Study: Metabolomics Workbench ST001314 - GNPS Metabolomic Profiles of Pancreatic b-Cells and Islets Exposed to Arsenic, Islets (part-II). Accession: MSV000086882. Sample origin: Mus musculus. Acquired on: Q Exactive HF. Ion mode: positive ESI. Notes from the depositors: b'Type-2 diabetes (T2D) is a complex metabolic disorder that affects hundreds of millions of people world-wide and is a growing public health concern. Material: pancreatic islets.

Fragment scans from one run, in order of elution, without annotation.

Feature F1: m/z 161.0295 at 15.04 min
m/e: 96.9376 113.0189 114.9483 115.0145 127.0345 129.0301 133.0248 146.9743 147.0144 147.0405
Relative intensity: 11 12 6 100 41 98 11 7 7 8

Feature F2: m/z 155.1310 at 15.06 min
m/e: 60.0809 99.0032 106.9434 108.9589 113.0188 120.9589 122.9750 123.0035 127.0345 141.0134
Relative intensity: 46 10 44 45 100 7 11 10 14 56

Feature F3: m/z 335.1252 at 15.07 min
m/e: 95.0851 166.9530 239.1313 257.1418 271.1576 275.1523 289.1687 293.1621 307.1774
Relative intensity: 2 5 16 100 14 94 13 4 3

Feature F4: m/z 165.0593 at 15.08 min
m/e: 70.9802 84.9596 91.9398 102.0093 104.9482 106.9637 120.0200 121.0163 138.0305 152.9692
Relative intensity: 15 100 17 17 68 68 87 42 18 16

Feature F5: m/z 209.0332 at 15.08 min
m/e: 84.9597 98.9866 100.9584 102.9702 120.9805 144.9843 162.9594 162.9954 177.0107 181.0033
Relative intensity: 100 3 5 15 3 8 4 23 6 3

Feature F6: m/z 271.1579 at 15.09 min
m/e: 56.9650 84.9594 95.0854 224.9667 225.2217 239.1308 257.0912 257.1418 257.9041 258.1454
Relative intensity: 7 6 2 7 6 14 2 100 3 6

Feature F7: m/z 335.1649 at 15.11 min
m/e: 56.9646 95.0842 166.9526 239.1308 257.1420 271.1595 275.1525 289.1696 293.1551 303.1417
Relative intensity: 3 4 4 16 100 13 95 12 5 3

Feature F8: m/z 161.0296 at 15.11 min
m/e: 96.9375 97.0039 113.0187 115.0144 127.0344 129.0300 133.0248 146.9736 147.0148 147.0407
Relative intensity: 10 5 12 100 40 93 12 8 7 8

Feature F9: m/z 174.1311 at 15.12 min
m/e: 98.9594 118.0673 131.9822 132.0812 142.9495 159.0151 160.0141 160.9606 161.0099 174.1286
Relative intensity: 33 6 4 11 6 4 32 9 15 100

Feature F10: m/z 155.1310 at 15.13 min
m/e: 60.0809 99.0031 106.9434 108.9589 113.0187 120.9594 122.9744 123.0032 127.0343 141.0134
Relative intensity: 48 9 44 47 100 6 11 9 12 56

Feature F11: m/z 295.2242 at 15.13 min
m/e: 60.0809 84.9596 98.9844 174.8999 236.8782 248.9006 250.8950 266.9131 268.9061 295.2257
Relative intensity: 81 9 7 9 8 16 8 8 8 100

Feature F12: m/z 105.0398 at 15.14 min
m/e: 60.0444 70.0651 88.0756
Relative intensity: 15 57 100

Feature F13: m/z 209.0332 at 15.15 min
m/e: 84.9597 98.9863 100.9583 102.9702 120.9805 144.9836 162.9594 162.9952 177.0101 181.0024
Relative intensity: 100 3 6 14 3 8 5 24 6 3

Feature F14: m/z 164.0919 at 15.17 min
m/e: 68.9821 87.9713 88.9682 99.9350 101.0081 104.9633 117.9456 119.0188 131.9612 132.9583
Relative intensity: 20 17 26 86 47 48 62 100 27 17

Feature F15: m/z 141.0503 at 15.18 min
m/e: 95.0086 96.9628 99.0025 113.0188 123.0550 127.0128 127.0344
Relative intensity: 6 6 3 71 3 4 100

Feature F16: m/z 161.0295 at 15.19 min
m/e: 96.9375 97.0038 113.0187 115.0145 127.0345 129.0301 133.0249 146.9738 147.0146 147.0406
Relative intensity: 9 6 14 100 41 100 11 7 7 9

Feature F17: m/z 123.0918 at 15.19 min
m/e: 59.9305 60.9382 77.9408 93.9358 94.9438 95.9511 106.9434 108.9591 120.9593 123.0932
Relative intensity: 5 5 4 7 4 2 37 20 3 100

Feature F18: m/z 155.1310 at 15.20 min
m/e: 60.0809 99.0031 106.9434 108.9590 113.0188 122.9748 123.0035 124.9543 127.0344 141.0135
Relative intensity: 55 11 46 46 100 14 9 8 15 55

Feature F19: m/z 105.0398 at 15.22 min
m/e: 60.0447 70.0651 88.0756 91.0579
Relative intensity: 10 53 100 6

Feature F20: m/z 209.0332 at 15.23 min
m/e: 84.9596 98.9862 100.9583 102.9701 120.9806 144.9836 162.9592 162.9951 177.0071 181.0016
Relative intensity: 100 3 5 14 3 7 4 25 6 3

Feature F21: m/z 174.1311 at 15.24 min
m/e: 98.9593 118.0671 131.9821 132.0810 142.9492 159.0155 160.0137 160.9607 161.0098 174.1284
Relative intensity: 32 6 4 12 5 3 33 9 16 100

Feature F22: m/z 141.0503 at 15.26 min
m/e: 82.9468 95.0084 96.9623 97.0229 99.0035 109.0253 113.0187 123.0549 127.0342
Relative intensity: 3 7 6 2 3 2 65 3 100

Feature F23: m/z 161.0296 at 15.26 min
m/e: 96.9375 97.0038 113.0188 115.0145 127.0345 129.0301 133.0249 146.9736 147.0149 147.0405
Relative intensity: 11 6 14 100 42 99 12 6 6 9

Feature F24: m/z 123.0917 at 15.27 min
m/e: 59.9306 60.9384 77.9407 93.9360 94.9439 106.9435 108.9592 109.9660 120.9585 123.0932
Relative intensity: 5 6 4 7 5 36 20 3 3 100

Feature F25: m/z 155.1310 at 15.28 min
m/e: 60.0809 99.0033 106.9434 108.9590 113.0187 120.9591 122.9747 123.0033 127.0344 141.0134
Relative intensity: 55 8 50 50 100 8 14 10 14 57

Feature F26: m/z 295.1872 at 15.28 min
m/e: 60.0810 84.9597 174.8993 192.9111 208.8819 236.8774 248.9014 250.8965 266.9099 268.9056
Relative intensity: 100 13 10 8 10 11 16 10 11 10

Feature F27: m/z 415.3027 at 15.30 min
m/e: 351.1294 355.2190 357.1468 369.1350 387.1507 388.1503 401.1655 405.1609 406.1641 415.3034
Relative intensity: 2 3 11 3 15 2 2 17 3 100

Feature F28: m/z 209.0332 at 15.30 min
m/e: 84.9596 100.9584 102.9702 116.9861 120.9808 144.9839 162.9593 162.9951 177.0073 181.0031
Relative intensity: 100 6 16 3 4 6 4 24 6 3

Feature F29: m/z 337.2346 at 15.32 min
m/e: 60.0807 84.9593 218.8678 258.8632 276.8717 279.0912 305.2518 308.8927 322.9175 337.2335
Relative intensity: 4 3 13 3 5 3 13 10 4 100

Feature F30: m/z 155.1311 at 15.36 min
m/e: 60.0810 99.0034 106.9435 108.9591 113.0189 122.9749 123.0038 124.9540 127.0344 141.0137
Relative intensity: 57 11 49 54 100 15 10 9 16 57

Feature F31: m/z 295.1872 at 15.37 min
m/e: 60.0810 84.9599 174.9003 208.8829 226.8926 236.8777 248.9007 250.8971 266.9107 268.9034
Relative intensity: 100 10 8 9 9 11 15 10 10 10

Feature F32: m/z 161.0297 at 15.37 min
m/e: 96.9376 97.0040 113.0189 115.0147 127.0347 129.0303 133.0254 146.9741 147.0149 147.0414
Relative intensity: 9 5 12 100 40 92 11 7 7 7

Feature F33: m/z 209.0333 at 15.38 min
m/e: 84.9597 100.9584 102.9702 120.9803 135.1170 144.9833 162.9589 162.9944 177.0099 191.1790
Relative intensity: 100 5 13 3 3 8 4 22 5 6

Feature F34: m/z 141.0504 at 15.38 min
m/e: 82.9471 95.0086 96.9625 99.0040 113.0188 123.0560 125.0393 127.0028 127.0132 127.0345
Relative intensity: 2 8 7 4 72 3 3 2 2 100

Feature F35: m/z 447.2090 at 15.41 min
m/e: 351.1294 369.1404 383.1571 387.1506 388.1544 401.1653 405.1613 406.1646 419.1758 423.1708
Relative intensity: 11 21 2 100 7 14 68 4 10 4

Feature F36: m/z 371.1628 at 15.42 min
m/e: 91.0572 285.0105 321.2095 339.2204 340.2265 353.2346 355.0748 357.2306 358.2326 371.1613
Relative intensity: 3 4 61 93 3 8 3 72 3 100

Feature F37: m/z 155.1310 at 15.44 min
m/e: 60.0809 99.0032 106.9434 108.9590 113.0188 122.9749 123.0038 124.9543 127.0344 141.0135
Relative intensity: 59 12 52 55 100 16 8 8 15 57

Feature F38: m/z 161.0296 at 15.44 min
m/e: 96.9375 97.0038 113.0187 115.0145 127.0345 129.0301 133.0247 146.9740 147.0148 147.0408
Relative intensity: 9 6 12 100 40 98 11 7 7 9

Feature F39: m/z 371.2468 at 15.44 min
m/e: 73.0468 91.0572 161.0294 285.0081 321.2094 339.2206 340.2293 353.2362 355.0665 357.2310
Relative intensity: 9 14 26 16 64 100 6 9 14 78

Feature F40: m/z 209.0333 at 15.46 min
m/e: 84.9596 98.9864 100.9582 102.9701 120.9805 144.9832 162.9590 162.9944 177.0096 181.0022
Relative intensity: 100 3 5 15 4 7 4 23 6 3

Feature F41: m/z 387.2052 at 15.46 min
m/e: 91.0547 267.1625 285.1733 286.1766 299.1891 303.1841 317.1996 323.2414 341.1887 387.2021
Relative intensity: 4 19 100 5 11 49 6 5 16 22

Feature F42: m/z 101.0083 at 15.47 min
m/e: 55.0550 59.0493 68.9823 69.0705 84.0893 86.9934 92.0586
Relative intensity: 22 100 7 27 10 12 5

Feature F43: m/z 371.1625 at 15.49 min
m/e: 73.0466 91.0574 161.0295 285.0079 321.2093 339.2206 353.2341 355.0669 357.2319 371.1608
Relative intensity: 2 5 12 5 18 26 3 4 20 100

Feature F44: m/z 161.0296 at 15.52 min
m/e: 96.9376 97.0042 113.0189 115.0145 127.0346 129.0302 133.0248 146.9742 147.0142 147.0405
Relative intensity: 9 6 13 100 41 100 11 7 7 8

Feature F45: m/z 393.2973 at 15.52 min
m/e: 60.0809 71.0856 90.9764 149.0211 150.0268 237.1460 251.1653 393.2979
Relative intensity: 3 1 2 2 2 3 2 100

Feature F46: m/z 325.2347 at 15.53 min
m/e: 95.0109 96.9897 124.0488 139.0365 153.0522 169.0472 171.0498 307.1769 308.2914 325.2367
Relative intensity: 8 20 9 13 98 4 4 8 8 100

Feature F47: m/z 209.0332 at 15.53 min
m/e: 84.9596 100.9581 102.9701 116.9829 120.9808 144.9827 162.9586 162.9942 177.0060 181.0020
Relative intensity: 100 5 15 3 3 9 4 27 7 4

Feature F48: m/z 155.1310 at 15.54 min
m/e: 60.0810 99.0031 106.9434 108.9591 113.0188 120.9591 122.9748 123.0034 127.0343 141.0135
Relative intensity: 56 10 57 59 100 9 15 10 15 55

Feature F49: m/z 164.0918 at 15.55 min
m/e: 68.9822 87.9715 88.9684 99.9351 101.0083 104.9634 117.9457 119.0189 131.9614 132.9583
Relative intensity: 17 16 23 81 45 38 58 100 26 14

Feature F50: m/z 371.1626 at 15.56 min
m/e: 73.0471 91.0574 268.2636 285.0100 315.1610 321.2098 339.2220 355.0708 357.2321 371.1614
Relative intensity: 2 3 2 3 3 9 15 3 10 100

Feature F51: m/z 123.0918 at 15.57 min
m/e: 59.9305 60.9381 77.9410 81.0697 93.9355 94.9438 106.9435 108.9591 120.9596 123.0929
Relative intensity: 4 6 4 3 7 5 36 19 4 100

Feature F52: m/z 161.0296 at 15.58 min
m/e: 96.9376 97.0039 113.0187 115.0145 127.0345 129.0301 133.0248 146.9742 147.0144 147.0405
Relative intensity: 9 6 12 100 40 95 9 6 6 7

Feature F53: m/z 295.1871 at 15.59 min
m/e: 60.0810 84.9597 192.9114 208.8836 236.8782 248.9000 250.8947 254.8865 266.9148 268.9044
Relative intensity: 100 13 10 12 15 20 11 10 11 10

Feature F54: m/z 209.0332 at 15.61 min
m/e: 84.9596 100.9583 102.9701 120.9808 134.9945 144.9839 162.9591 162.9946 177.0061 181.0030
Relative intensity: 100 6 15 4 3 7 5 24 6 3

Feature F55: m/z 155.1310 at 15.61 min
m/e: 60.0809 99.0033 106.9434 108.9590 113.0188 122.9749 123.0039 124.9540 127.0342 141.0136
Relative intensity: 58 10 59 60 100 17 10 9 15 56

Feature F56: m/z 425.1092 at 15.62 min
m/e: 60.0806 90.9767 220.9336 288.9207 322.3110 357.1462 358.1481 393.2512 416.1673 425.1082
Relative intensity: 1 2 2 1 5 19 1 3 1 100

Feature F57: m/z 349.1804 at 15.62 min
m/e: 108.1461 119.8329 259.1696 272.9799 335.1524 349.1834
Relative intensity: 2 2 2 5 4 100

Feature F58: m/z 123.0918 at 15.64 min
m/e: 59.9307 60.9381 77.9410 93.9358 94.9439 106.9435 108.9590 109.9670 120.9592 123.0928
Relative intensity: 4 5 4 7 4 38 20 3 4 100

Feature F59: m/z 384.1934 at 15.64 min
m/e: 60.0806 90.9764 181.0723 217.9553 272.0680 352.1706 353.2022 357.1733 375.1828 384.1916
Relative intensity: 4 3 3 5 22 2 3 2 5 100

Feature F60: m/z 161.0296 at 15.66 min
m/e: 96.9375 97.0038 113.0187 115.0145 127.0345 129.0301 133.0248 146.9738 147.0147 147.0407
Relative intensity: 10 6 11 100 40 99 9 6 6 8
